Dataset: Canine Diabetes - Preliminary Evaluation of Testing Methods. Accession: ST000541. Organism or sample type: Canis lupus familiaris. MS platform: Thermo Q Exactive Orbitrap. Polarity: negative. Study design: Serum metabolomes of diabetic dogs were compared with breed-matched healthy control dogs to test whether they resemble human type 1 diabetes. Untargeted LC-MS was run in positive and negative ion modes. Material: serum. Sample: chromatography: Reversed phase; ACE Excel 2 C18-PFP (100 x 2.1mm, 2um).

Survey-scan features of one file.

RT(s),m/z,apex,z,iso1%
445,172.929,1.9e5,-,-
445,292.940,2.2e5,-,-
445,270.958,1.4e5,-,-
445,365.136,1.3e5,1,21
445,170.833,1.1e5,-,-
445,274.145,1.4e5,1,20
445,172.751,1.1e5,-,-
445,188.072,8.4e4,-,-
445,306.005,4.5e5,1,17
445,433.999,1.9e5,1,27
445,98.956,1.7e5,-,-
445,230.996,1.5e5,-,-
445,367.976,1.5e5,-,-
445,194.928,1.4e5,-,-
445,208.937,1.3e5,-,-
445,173.229,1.2e5,-,-
445,335.985,9.7e4,-,-
445,216.909,9.1e4,-,-
445,272.129,8.2e4,-,-
445,180.912,8.0e4,-,-
445,164.948,3.4e5,-,-
445,259.013,2.7e5,1,11
445,190.055,1.7e5,-,-
445,226.918,1.5e5,-,-
445,295.976,1.0e5,-,-
445,227.103,7.9e4,-,-
445,186.929,7.6e4,-,-
446,202.087,6.0e5,1,14
446,246.077,5.8e5,1,15
446,403.166,5.2e5,1,24
446,332.150,4.7e5,1,22
446,265.031,8.5e4,-,-
447,217.018,3.1e5,-,-
447,187.014,1.6e5,-,-
447,110.025,1.5e5,-,-
447,200.072,1.1e5,-,-
447,186.077,1.0e5,-,-
447,151.040,3.0e5,-,-
447,305.963,9.9e4,-,-
447,229.156,7.4e4,-,-
447,203.997,1.5e5,-,-
447,221.093,8.1e4,-,-
447,172.098,7.6e4,-,-
448,204.030,1.2e5,1,15
448,299.071,3.9e5,1,16
448,311.008,1.8e5,1,12
448,239.009,1.5e5,-,-
448,317.025,9.2e4,-,-
449,230.103,1.8e5,1,15
449,167.039,1.5e5,-,-
449,202.108,2.3e5,1,11
449,252.034,8.6e4,-,-
449,87.008,3.9e5,-,-
449,166.924,1.7e5,-,-
450,242.943,4.6e5,-,-
450,178.949,8.7e4,-,-
450,172.941,7.6e4,-,-
450,190.928,4.3e5,-,-
450,304.914,1.1e5,-,-
450,144.046,9.9e4,-,-
451,84.990,8.5e4,-,-
451,232.915,7.4e4,-,-
451,295.091,1.4e5,1,12
452,172.077,4.8e5,1,12
452,262.072,4.1e5,1,16
452,284.054,1.9e5,-,-
452,174.092,1.6e5,1,14
452,411.127,1.2e5,1,17
452,435.156,1.2e5,1,27
452,242.050,1.2e5,-,-
452,208.062,4.0e5,1,12
452,275.115,8.5e4,-,-
452,180.900,8.1e4,-,-
453,310.931,8.2e4,-,-
453,261.007,2.9e5,1,10
453,248.960,1.2e5,1,8
453,247.985,1.9e5,-,-
453,313.977,1.6e5,-,-
454,158.979,1.5e5,-,-
454,157.051,3.7e5,1,7
454,172.041,1.7e5,-,-
454,172.098,1.1e5,-,-
454,170.871,8.4e4,-,-
454,169.051,9.4e4,-,-
455,144.046,6.1e5,-,-
455,164.927,5.1e5,-,-
455,180.973,3.9e5,-,-
455,290.065,7.6e4,1,16
455,146.939,3.1e5,-,-
456,131.071,6.1e5,1,7
456,295.091,3.6e5,1,11
456,285.062,9.8e4,-,-
456,245.103,2.6e5,1,12
456,334.070,1.0e5,-,-
456,336.059,8.7e4,-,-
456,401.028,8.1e4,-,-
456,248.096,5.4e5,1,10
456,220.940,4.0e5,1,8
456,188.093,3.9e5,1,12
456,311.075,3.3e5,-,-
456,170.082,3.2e5,-,-
456,152.047,2.1e5,-,-
456,156.067,2.0e5,-,-
456,251.067,9.7e4,-,-
456,453.176,8.6e4,-,-
456,186.023,8.1e4,-,-
456,256.028,7.9e4,-,-
456,183.114,7.6e4,-,-
456,243.975,7.4e4,-,-
457,113.036,2.4e5,-,-
457,259.108,1.3e5,-,-
457,500.160,7.8e4,-,-
457,377.030,7.6e4,-,-
457,129.031,7.5e4,-,-
457,210.077,7.4e4,-,-
457,145.051,2.4e5,-,-
457,116.035,1.5e5,-,-
457,413.210,9.0e4,-,-
457,94.980,8.1e4,-,-
457,262.045,7.9e4,-,-
457,274.089,6.2e5,1,21
457,494.144,1.7e5,1,34
457,74.024,1.5e5,-,-
457,243.991,1.5e5,-,-
457,252.107,1.2e5,-,-
457,215.092,9.2e4,-,-
457,323.041,9.2e4,-,-
457,97.040,9.1e4,-,-
457,242.078,8.2e4,-,-
457,116.983,5.3e5,1,5
457,497.142,3.7e5,1,29
457,132.995,2.8e5,-,-
457,201.067,2.7e5,-,-
457,175.061,2.0e5,-,-
457,251.018,1.6e5,2,47
457,188.987,1.6e5,-,-
457,301.060,1.5e5,-,-
457,278.105,1.3e5,-,-
457,142.066,1.1e5,-,-
457,293.151,1.0e5,-,-
457,118.999,9.8e4,-,-
457,875.282,9.2e4,-,-
457,131.999,7.4e4,-,-
457,116.050,5.1e5,-,-
457,133.014,5.1e5,1,3
457,649.209,4.2e5,1,36
457,655.225,2.3e5,1,37
457,665.182,2.0e5,1,43
457,219.078,1.8e5,-,-
457,652.229,1.2e5,-,-
457,217.062,1.1e5,-,-
457,717.197,1.0e5,-,-
457,159.093,9.4e4,-,-
457,82.971,9.3e4,-,-
457,210.972,7.8e4,-,-
457,273.097,7.5e4,-,-
458,279.099,2.3e5,1,19
458,225.063,1.1e5,-,-
458,507.097,1.1e5,-,-
458,187.061,1.5e5,-,-
458,358.187,1.1e5,-,-
458,261.087,1.1e5,-,-
458,273.075,1.1e5,-,-
458,239.998,9.9e4,-,-
458,315.060,7.5e4,-,-
458,165.019,3.8e5,1,8
458,339.057,3.4e5,-,-
458,303.030,1.3e5,-,-
458,181.000,1.1e5,-,-
458,261.041,6.2e5,-,-
458,216.981,3.2e5,1,8
458,284.125,2.8e5,1,13
458,263.038,2.1e5,1,11
458,347.110,1.2e5,-,-
458,175.025,1.8e5,-,-
458,113.024,1.3e5,-,-
458,117.019,8.8e4,-,-
458,259.119,7.7e4,-,-
459,72.993,2.3e5,-,-
459,136.040,2.0e5,-,-
459,323.012,1.0e5,-,-
459,264.087,7.8e4,-,-
459,110.036,7.5e4,-,-
459,173.093,3.3e5,1,7
459,130.087,2.6e5,-,-
459,202.072,1.3e5,-,-
459,349.012,1.3e5,1,21
459,380.060,1.2e5,1,19
459,270.052,1.8e5,-,-
459,97.004,1.6e5,-,-
459,401.028,1.0e5,-,-
460,372.093,5.5e5,1,19
460,260.990,2.8e5,1,8
460,89.024,2.6e5,-,-
460,92.025,1.4e5,-,-
460,260.977,1.1e5,-,-
460,290.975,1.3e5,-,-
460,261.007,1.1e5,-,-
460,286.002,8.5e4,-,-
461,269.067,4.9e5,1,14
461,304.044,8.5e4,1,20
461,190.051,6.0e5,1,11
461,226.028,2.9e5,1,14
461,324.010,1.5e5,-,-
461,216.030,1.4e5,-,-
461,317.993,3.3e5,1,14
461,245.994,2.7e5,1,12
461,399.060,1.2e5,1,25
461,377.078,9.4e4,1,25
461,300.012,9.2e4,-,-
461,385.981,8.8e4,-,-
461,245.103,8.1e4,-,-
462,223.109,3.6e5,1,11
462,178.978,7.6e4,-,-
462,259.109,4.7e5,1,15
462,152.979,1.9e5,-,-
463,138.056,4.1e5,1,7
463,182.046,2.2e5,-,-
463,184.062,2.0e5,1,10
463,127.040,9.4e4,-,-
464,218.946,1.5e5,-,-
464,146.961,2.3e5,-,-
464,231.992,9.9e4,-,-
465,240.085,1.0e5,-,-
465,215.997,7.7e4,-,-
465,293.114,4.1e5,1,15
465,279.990,1.6e5,1,12
466,313.086,8.1e4,1,23
467,293.126,7.4e4,-,-
467,92.007,2.1e5,-,-
467,92.025,1.4e5,-,-
468,106.041,3.2e5,-,-
468,212.072,2.8e5,1,18
469,235.026,3.7e5,1,7
469,259.969,1.1e5,1,13
469,231.033,1.1e5,1,10
469,296.996,1.1e5,-,-
469,224.997,9.7e4,-,-
469,199.059,9.5e4,-,-
469,79.957,7.8e4,-,-
469,270.008,1.0e5,1,17
469,222.077,4.9e5,1,10
469,130.087,4.5e5,1,7
469,173.093,4.5e5,1,8
470,162.056,8.7e4,-,-
470,305.034,4.2e5,1,12
470,211.061,4.0e5,1,10
470,202.072,3.6e5,1,9
470,181.050,9.5e4,-,-
470,198.936,8.7e4,-,-
471,271.085,7.7e4,-,-
472,261.007,2.5e5,-,-
472,226.070,8.9e4,-,-
473,234.974,3.2e5,1,8
473,183.066,1.9e5,-,-
473,239.104,1.1e5,1,13
474,164.957,1.1e5,-,-
474,150.001,7.7e4,-,-
474,256.029,7.7e4,-,-
475,274.033,1.4e5,1,15
476,243.171,1.5e5,1,14
476,92.025,1.3e5,-,-
476,246.038,8.3e4,-,-
477,127.077,8.5e4,-,-
477,282.989,7.8e4,-,-
477,263.104,6.4e5,1,14
478,245.012,1.4e5,1,10
478,248.096,1.5e5,1,12
478,186.056,1.1e5,-,-
479,160.842,5.0e5,-,-
479,162.839,4.7e5,1,2
479,303.081,2.8e5,1,20
479,290.014,8.3e4,1,11
479,230.997,1.8e5,-,-
479,162.023,1.6e5,-,-
479,157.051,1.0e5,-,-
479,189.030,1.8e5,1,7
479,329.075,1.7e5,1,19
479,178.018,1.2e5,-,-
479,170.871,8.1e4,-,-
479,376.138,7.6e4,-,-
479,153.056,7.6e4,-,-
479,216.049,7.5e4,-,-
479,261.029,2.1e5,1,10
479,319.076,1.4e5,1,16
479,377.146,1.3e5,1,20
479,421.137,1.1e5,1,21
479,267.046,9.6e4,-,-
480,227.129,8.6e4,-,-
480,303.018,2.5e5,1,11
480,92.025,1.4e5,-,-
481,224.002,2.4e5,1,10
481,218.997,1.9e5,1,9
481,187.007,3.4e5,1,8
482,260.114,7.6e4,-,-
482,273.091,8.4e4,1,14
482,266.897,6.1e5,1,7
482,297.005,1.1e5,1,13
483,240.085,4.4e5,1,11
483,130.087,1.5e5,-,-
483,302.056,1.2e5,1,12
483,308.075,1.0e5,1,13
483,230.056,9.8e4,-,-
483,166.023,1.1e5,-,-
483,121.030,2.5e5,-,-
484,241.119,1.8e5,1,11
486,230.997,1.3e5,1,9
486,288.040,7.8e4,-,-
486,226.070,3.6e5,1,9
486,216.041,1.2e5,-,-
486,164.102,9.3e4,-,-
486,154.974,7.6e4,-,-
486,259.072,8.3e4,1,20
486,431.172,3.7e5,1,27
486,345.040,3.2e5,1,15
486,251.059,2.7e5,1,14
486,261.088,2.1e5,1,22
486,351.057,2.1e5,1,16
486,286.089,1.1e5,1,18
486,413.028,9.2e4,1,21
486,273.041,8.6e4,1,16
486,434.191,8.1e4,1,30
487,171.066,1.3e5,-,-
487,127.077,1.2e5,-,-
487,361.013,1.0e5,1,19
488,129.976,9.5e4,-,-
488,119.947,9.1e4,-,-
488,153.019,2.4e5,1,7
488,440.251,1.2e5,1,23
488,197.963,7.5e4,-,-
488,102.957,4.6e5,-,-
489,135.045,1.4e5,-,-
489,292.122,1.8e5,1,12
489,232.915,9.7e4,-,-
489,170.944,7.7e4,-,-
490,306.102,1.0e5,-,-
490,104.954,1.7e5,-,-
490,233.007,9.9e4,1,11
490,427.234,8.0e4,1,26
490,202.108,7.4e4,-,-
490,163.044,1.7e5,-,-
491,745.842,1.8e5,2,71
491,310.931,1.0e5,1,7
491,277.002,2.6e5,1,10
491,185.028,2.5e5,1,10
491,297.061,7.4e4,-,-
492,79.956,1.3e5,-,-
492,248.960,1.5e5,-,-
492,215.092,9.3e4,-,-
493,93.007,1.0e5,-,-
493,347.977,3.0e5,-,-
493,296.980,1.4e5,-,-
493,258.992,3.0e5,1,12
493,212.325,7.5e4,-,-
493,230.056,3.4e5,1,9
493,308.073,1.9e5,-,-
493,133.968,8.6e4,-,-
493,270.074,7.4e4,-,-
494,186.113,6.4e5,1,9
494,302.056,5.4e5,1,12
494,208.075,3.7e5,1,7
494,367.185,2.3e5,1,18
494,173.095,1.6e5,-,-
494,370.043,1.3e5,-,-
494,407.089,6.1e5,1,20
494,345.203,5.9e5,1,17
494,297.970,3.9e5,1,10
494,318.028,7.9e4,-,-
494,429.156,7.5e4,-,-
494,469.060,1.3e5,-,-
494,232.117,1.8e5,1,15
494,170.833,1.7e5,-,-
494,475.077,8.1e4,-,-
494,195.811,1.2e5,-,-
494,197.808,1.0e5,-,-
494,187.860,9.9e4,-,-
494,189.858,8.2e4,-,-
494,257.819,7.8e4,-,-
494,255.821,7.7e4,-,-
495,158.847,3.9e5,-,-
495,132.045,3.1e5,-,-
495,163.839,1.2e5,-,-
495,425.012,4.9e5,1,22
495,291.959,3.1e5,1,12
495,211.062,2.1e5,-,-
495,271.958,1.9e5,-,-
495,296.023,1.6e5,1,26
495,357.933,1.5e5,-,-
495,261.124,1.2e5,-,-
495,168.836,1.2e5,-,-
495,80.964,9.7e4,-,-
495,269.961,4.7e5,-,-
495,470.070,3.1e5,1,23
495,409.947,1.6e5,1,10
495,306.101,1.4e5,-,-
495,323.979,1.3e5,-,-
495,79.954,1.1e5,-,-
495,145.087,1.0e5,-,-
495,508.965,9.6e4,-,-
495,74.024,1.1e5,-,-
